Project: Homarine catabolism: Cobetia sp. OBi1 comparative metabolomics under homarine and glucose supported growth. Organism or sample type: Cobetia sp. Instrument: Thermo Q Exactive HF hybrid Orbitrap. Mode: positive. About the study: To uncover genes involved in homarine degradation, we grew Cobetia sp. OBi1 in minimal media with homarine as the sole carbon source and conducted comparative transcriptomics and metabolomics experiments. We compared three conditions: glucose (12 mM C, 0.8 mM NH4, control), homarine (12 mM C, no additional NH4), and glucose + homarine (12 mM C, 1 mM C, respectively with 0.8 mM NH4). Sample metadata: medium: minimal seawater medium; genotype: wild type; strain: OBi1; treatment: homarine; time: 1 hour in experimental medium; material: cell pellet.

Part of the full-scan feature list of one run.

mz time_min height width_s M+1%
361.113 2.21 1.5e4 5 -
139.095 2.21 8.2e3 22 -
273.091 2.21 8.2e3 5 -
142.086 2.23 2.8e4 11 -
189.020 2.23 1.0e4 7 -
240.171 2.23 7.7e3 8 -
181.026 2.24 3.4e4 6 -
261.121 2.24 3.4e4 27 -
363.075 2.24 1.9e4 3 -
198.053 2.24 1.7e4 4 -
182.093 2.24 1.1e4 6 -
227.175 2.26 7.7e4 6 -
147.055 2.26 6.7e4 7 -
203.139 2.26 4.0e4 6 -
254.150 2.26 3.4e4 6 -
285.200 2.26 3.2e4 7 -
315.158 2.26 2.9e4 8 -
229.064 2.26 2.4e4 5 -
245.139 2.26 1.8e4 4 -
123.081 2.26 1.7e4 26 -
463.229 2.26 1.6e4 10 -
232.155 2.26 1.5e4 5 -
316.284 2.26 1.2e4 8 -
334.223 2.26 1.1e4 30 -
326.208 2.26 9.5e3 7 -
137.096 2.26 9.3e3 12 -
699.325 2.28 7.3e4 6 36
152.071 2.28 6.3e4 4 -
267.145 2.28 5.8e4 5 -
328.164 2.28 4.9e4 4 -
90.055 2.28 4.8e4 4 -
301.120 2.28 4.4e4 3 -
280.175 2.28 4.0e4 4 -
313.178 2.28 3.9e4 5 -
287.136 2.28 3.9e4 4 -
89.060 2.28 3.8e4 4 -
124.076 2.28 3.7e4 10 -
215.139 2.28 3.6e4 6 -
652.272 2.28 3.5e4 6 -
116.071 2.28 3.5e4 9 -
166.086 2.28 3.4e4 4 -
358.236 2.28 3.3e4 5 -
193.102 2.28 3.0e4 4 -
227.139 2.28 2.7e4 5 -
210.112 2.28 2.6e4 5 -
184.133 2.28 2.6e4 6 -
189.124 2.28 2.5e4 5 -
93.045 2.28 2.3e4 245 -
187.144 2.28 2.3e4 5 -
229.155 2.28 2.2e4 8 -
217.107 2.28 2.1e4 6 -
233.150 2.28 2.1e4 4 -
166.098 2.28 2.0e4 8 -
133.086 2.28 2.0e4 11 -
231.080 2.28 1.6e4 5 -
107.086 2.28 1.6e4 8 -
197.128 2.28 1.6e4 13 -
200.128 2.28 1.5e4 5 -
186.113 2.28 1.3e4 6 -
276.181 2.28 1.3e4 5 -
139.087 2.28 1.3e4 18 -
246.170 2.28 1.1e4 6 -
152.107 2.28 1.1e4 23 -
144.102 2.28 1.0e4 63 -
172.097 2.28 1.0e4 37 -
198.113 2.28 9.7e3 23 -
670.372 2.30 7.6e4 8 33
142.123 2.30 5.8e4 5 -
140.082 2.30 4.5e4 4 -
89.071 2.30 4.0e4 4 -
102.067 2.30 3.8e4 5 -
122.071 2.30 3.6e4 6 -
117.066 2.30 3.6e4 6 -
145.097 2.30 3.3e4 4 -
124.112 2.30 3.0e4 5 -
285.181 2.30 2.9e4 4 -
128.082 2.30 2.8e4 8 -
126.066 2.30 2.7e4 10 -
115.087 2.30 2.0e4 9 -
258.279 2.30 2.0e4 15 -
125.096 2.30 1.9e4 4 -
330.264 2.30 1.7e4 9 -
692.223 2.30 1.4e4 6 -
100.051 2.30 1.3e4 30 -
160.097 2.30 1.1e4 30 -
211.108 2.30 1.0e4 6 -
120.091 2.30 7.9e3 39 -
137.071 2.30 7.6e3 7 -
647.296 2.31 4.1e4 8 32
164.067 2.31 2.8e4 33 -
315.301 2.31 2.4e4 25 -
154.086 2.31 2.4e4 9 -
234.134 2.31 2.4e4 5 -
264.155 2.31 2.3e4 4 -
329.280 2.31 2.2e4 105 -
198.124 2.31 1.6e4 28 -
139.018 2.31 1.5e4 28 -
251.223 2.31 1.3e4 40 -
231.251 2.31 1.2e4 82 -
623.338 2.31 1.1e4 4 -
423.183 2.33 1.4e4 29 -
94.046 2.33 1.4e4 41 -
90.111 2.33 1.2e4 97 -
687.229 2.33 8.7e3 4 -
210.058 2.35 8.7e3 26 -
207.018 2.35 8.4e3 16 -
469.938 2.35 7.4e3 9 -
230.248 2.37 6.9e4 165 -
250.051 2.37 3.3e4 94 -
312.910 2.37 8.4e3 13 -
172.110 2.37 8.2e3 8 -
126.074 2.37 8.1e3 6 -
89.073 2.37 7.4e3 9 -
105.954 2.38 1.7e4 41 -
193.095 2.38 1.6e4 20 -
147.080 2.38 1.2e4 68 -
132.965 2.38 1.2e4 22 -
286.117 2.38 9.5e3 5 -
258.170 2.38 7.4e3 6 -
147.984 2.40 4.1e4 102 -
123.041 2.40 2.5e4 29 -
189.020 2.40 1.3e4 72 -
199.049 2.40 1.1e4 98 -
194.887 2.40 1.0e4 34 -
162.009 2.42 6.7e4 119 -
103.956 2.42 3.7e4 48 -
62.982 2.42 2.3e4 36 -
226.211 2.42 1.2e4 43 -
299.100 2.42 1.2e4 23 -
239.944 2.42 1.0e4 42 -
188.024 2.42 9.2e3 17 -
139.075 2.42 7.5e3 35 -
227.061 2.42 7.3e3 5 -
130.967 2.43 2.7e4 27 -
400.888 2.43 1.6e4 110 -
145.979 2.43 1.6e4 31 -
221.897 2.43 1.2e4 20 -
78.956 2.43 1.2e4 67 -
192.889 2.43 1.1e4 23 -
478.865 2.43 8.2e3 16 -
721.506 2.43 8.0e3 7 -
119.084 2.43 7.4e3 11 -
250.942 2.45 3.4e4 21 -
164.007 2.45 3.0e4 37 -
413.988 2.45 2.9e4 98 -
324.846 2.45 1.9e4 18 -
322.848 2.45 1.4e4 28 -
219.899 2.45 1.2e4 25 -
445.165 2.45 1.0e4 28 -
113.046 2.45 8.7e3 25 -
234.185 2.45 8.5e3 26 -
443.032 2.45 7.1e3 6 -
237.911 2.47 6.4e4 28 -
411.989 2.47 6.3e4 135 -
398.994 2.47 6.2e4 242 -
128.954 2.47 4.3e4 35 -
252.940 2.47 2.6e4 29 -
370.963 2.47 1.8e4 39 -
235.081 2.47 1.6e4 118 -
237.946 2.47 1.4e4 21 -
202.217 2.47 1.2e4 203 -
429.016 2.47 9.9e3 43 -
444.867 2.47 9.4e3 28 -
482.405 2.47 9.1e3 66 -
166.086 2.47 8.3e3 24 -
148.097 2.47 7.6e3 15 -
129.077 2.47 7.4e3 19 -
120.066 2.48 1.7e4 28 -
144.928 2.48 1.2e4 42 -
442.869 2.48 1.0e4 55 -
100.051 2.48 9.6e3 41 -
326.844 2.48 8.7e3 12 -
243.207 2.48 8.3e3 21 -
85.051 2.48 7.1e3 6 -
123.081 2.52 1.6e4 13 -
339.088 2.52 1.1e4 69 -
208.181 2.52 1.0e4 36 -
152.948 2.52 9.9e3 42 -
101.060 2.52 9.2e3 15 -
191.018 2.52 8.9e3 6 -
211.108 2.52 7.9e3 24 -
120.056 2.54 9.8e3 21 -
170.970 2.55 1.2e4 14 -
399.972 2.55 1.0e4 123 -
114.128 2.55 9.4e3 75 -
199.144 2.55 7.6e3 5 -
161.092 2.57 1.9e4 37 -
239.175 2.57 9.9e3 30 -
721.506 2.57 8.3e3 29 -
113.060 2.57 8.2e3 23 -
384.146 2.61 1.0e4 25 -
186.185 2.61 9.9e3 15 -
318.191 2.61 8.2e3 12 -
139.988 2.61 7.4e3 21 -
146.060 2.62 1.4e4 21 -
278.903 2.64 7.3e3 23 -
148.073 2.69 9.5e3 12 -
304.175 2.69 9.3e3 16 -
92.071 2.69 7.2e3 11 -
115.069 2.71 2.2e4 18 -
473.265 2.71 7.1e3 11 -
362.217 2.73 7.6e3 13 -
384.403 2.74 1.1e4 110 -
312.910 2.74 8.9e3 12 -
397.974 2.76 2.2e4 121 -
475.297 2.76 7.0e3 15 -
67.042 2.78 7.7e3 21 -
346.222 2.79 8.1e3 26 -
140.986 2.81 7.4e3 13 -
120.056 2.84 2.5e4 15 -
85.051 2.84 1.4e4 11 -
210.058 2.84 1.1e4 21 -
364.233 2.84 8.7e3 10 -
96.056 2.86 3.3e4 17 -
106.066 2.86 1.7e4 24 -
536.165 2.86 1.0e4 52 -
152.107 2.86 8.8e3 16 -
392.288 2.86 7.6e3 23 -
320.207 2.86 7.0e3 10 -
89.073 2.88 8.6e3 9 -
171.186 2.88 8.5e3 51 -
199.144 2.88 7.1e3 8 -
288.944 2.90 1.3e4 148 -
183.169 2.90 8.9e3 34 -
150.128 2.90 8.7e3 5 -
357.098 2.90 7.6e3 17 -
350.326 2.90 7.1e3 7 -
254.150 2.90 7.0e3 16 -
213.094 2.93 7.5e3 9 -
170.129 2.93 7.3e3 8 -
245.096 2.93 7.2e3 6 -
337.047 2.96 7.8e3 46 -
170.092 2.98 4.2e4 42 -
430.036 2.98 1.3e4 116 -
265.080 2.98 9.6e3 31 -
699.325 2.98 8.9e3 22 -
85.040 2.98 8.9e3 55 -
150.091 2.98 8.8e3 98 -
180.102 2.98 8.4e3 78 -
334.223 2.98 8.1e3 16 -
358.234 2.98 8.1e3 15 -
130.123 2.98 7.4e3 7 -
107.967 3.00 1.6e4 111 -
211.108 3.00 7.2e3 27 -
148.097 3.01 2.0e4 23 -
691.510 3.01 1.1e4 17 -
174.185 3.01 9.4e3 54 -
191.013 3.01 8.6e3 14 -
663.454 3.01 7.9e3 13 -
227.139 3.01 7.8e3 12 -
207.018 3.01 7.6e3 39 -
124.112 3.01 7.6e3 51 -
286.117 3.01 7.5e3 9 -
226.053 3.01 7.4e3 7 -
175.039 3.03 4.5e4 22 -
131.075 3.03 3.4e4 18 -
399.109 3.03 1.9e4 111 -
216.066 3.03 1.4e4 29 -
469.938 3.03 1.1e4 48 -
362.217 3.03 1.1e4 86 -
342.202 3.03 8.4e3 26 -
228.232 3.03 8.0e3 21 -
182.118 3.03 7.7e3 23 -
121.101 3.03 7.7e3 39 -
168.096 3.05 5.2e4 26 -
123.081 3.05 1.5e4 33 -
312.229 3.05 1.1e4 54 -
113.060 3.05 7.6e3 14 -
164.107 3.05 7.5e3 8 -
166.086 3.05 7.2e3 13 -
444.867 3.05 7.1e3 6 -
250.094 3.07 1.2e4 52 -
428.276 3.07 1.2e4 121 -
89.073 3.07 8.1e3 18 -
520.355 3.08 1.1e4 45 -
185.184 3.08 7.8e3 22 -
290.196 3.08 7.3e3 27 -
121.076 3.10 8.5e3 34 -
167.107 3.10 7.5e3 9 -
208.181 3.10 6.9e3 23 -
294.952 3.12 1.6e4 110 -
113.046 3.12 1.1e4 35 -
664.491 3.12 9.2e3 50 -
233.112 3.12 8.9e3 68 -
186.222 3.12 7.0e3 12 -
120.091 3.13 9.6e3 29 -
158.097 3.13 7.5e3 61 -
233.186 3.19 9.2e3 19 -
140.986 3.19 7.4e3 11 -
272.970 3.20 5.3e4 151 -
313.996 3.20 4.9e4 117 -
287.105 3.20 4.9e4 36 -
166.059 3.20 1.2e4 48 -
285.098 3.20 1.0e4 23 -
197.103 3.20 8.6e3 23 -
164.107 3.20 8.6e3 10 -
320.207 3.20 8.1e3 11 -
384.358 3.20 7.7e3 31 -
316.321 3.20 6.9e3 8 -
219.098 3.22 4.7e4 22 -
552.871 3.22 1.2e4 53 -
526.432 3.22 7.7e3 17 -
123.080 3.24 1.2e4 20 -
324.846 3.24 8.3e3 23 -
310.044 3.25 1.4e4 77 -
136.112 3.25 8.4e3 57 -
219.899 3.25 7.5e3 26 -
251.985 3.25 7.4e3 22 -
342.202 3.25 6.9e3 7 -
139.050 3.27 2.6e4 74 -
75.064 3.27 1.0e4 20 -
443.031 3.27 9.2e3 91 -
318.191 3.27 8.9e3 50 -
215.139 3.29 8.9e3 47 -
189.123 3.29 8.6e3 35 -
153.091 3.29 7.6e3 47 -
354.051 3.30 3.0e4 151 -
170.078 3.30 1.0e4 8 -
371.327 3.30 7.9e3 22 -
256.264 3.30 7.4e3 17 -
456.027 3.32 8.4e3 10 -
312.910 3.32 7.8e3 12 -
627.319 3.32 7.2e3 45 -
429.016 3.32 7.2e3 25 -
335.978 3.34 2.2e4 113 -
100.051 3.34 9.2e3 84 -
140.986 3.34 8.6e3 9 -
304.176 3.34 7.1e3 13 -
78.956 3.36 1.2e4 65 -
121.040 3.37 2.3e4 57 -
144.102 3.37 7.2e3 25 -
172.081 3.39 7.0e3 23 -
310.926 3.39 6.9e3 17 -
334.223 3.41 1.0e4 23 -
150.055 3.41 9.0e3 21 -
234.134 3.41 8.8e3 33 -
130.065 3.41 7.4e3 29 -
152.067 3.41 6.9e3 15 -
182.118 3.42 7.1e3 13 -
185.184 3.44 1.0e4 27 -
355.102 3.44 8.0e3 10 -
121.101 3.44 7.4e3 34 -
290.196 3.46 7.3e3 26 -
170.100 3.47 3.8e4 29 -
168.066 3.47 1.5e4 21 -
182.190 3.47 9.0e3 7 -
118.061 3.47 8.0e3 20 -
442.869 3.47 7.2e3 11 -
526.431 3.47 7.1e3 6 -
125.079 3.49 3.9e4 18 -
332.186 3.49 1.1e4 107 -
226.180 3.49 1.1e4 121 -
189.095 3.49 1.0e4 19 -
160.153 3.49 8.5e3 20 -
139.018 3.49 8.5e3 42 -
364.233 3.49 6.9e3 8 -
445.165 3.51 7.7e3 20 -
97.051 3.51 7.3e3 9 -
150.128 3.51 7.1e3 11 -
154.080 3.53 5.2e4 19 -
181.127 3.54 9.0e3 16 -
337.047 3.54 8.8e3 17 -
121.076 3.54 7.6e3 5 -
164.136 3.56 8.0e3 40 -
99.100 3.56 7.8e3 46 -
227.049 3.56 7.6e3 20 -
152.071 3.58 7.2e4 14 -
173.100 3.58 5.5e4 13 -
174.107 3.58 1.9e4 14 -
257.094 3.58 1.0e4 20 -
215.082 3.58 8.0e3 23 -
134.060 3.59 1.9e4 14 -
324.846 3.59 7.3e3 6 -
155.089 3.59 7.2e3 9 -
160.060 3.61 2.0e4 29 -
141.066 3.64 9.0e3 20 -
120.091 3.64 7.3e3 34 -
231.985 3.66 9.0e3 17 -
316.285 3.66 7.6e3 5 -
399.394 3.66 7.4e3 11 -
219.899 3.66 7.2e3 13 -
236.916 3.66 7.1e3 35 -
474.894 3.68 1.4e4 77 -
186.185 3.68 8.4e3 87 -
721.506 3.68 8.1e3 31 -
456.884 3.68 7.5e3 8 -
189.123 3.68 7.4e3 13 -
520.355 3.68 7.3e3 9 -
334.161 3.70 1.4e4 24 -
423.183 3.70 1.0e4 76 -
663.453 3.70 9.9e3 27 -
207.018 3.70 8.1e3 59 -
310.926 3.70 7.9e3 9 -
318.191 3.70 7.7e3 13 -
167.107 3.70 7.6e3 13 -
448.364 3.70 7.5e3 28 -
731.541 3.70 7.3e3 14 -
123.081 3.71 1.6e4 34 -
188.128 3.71 8.2e3 41 -
253.106 3.71 7.4e3 25 -
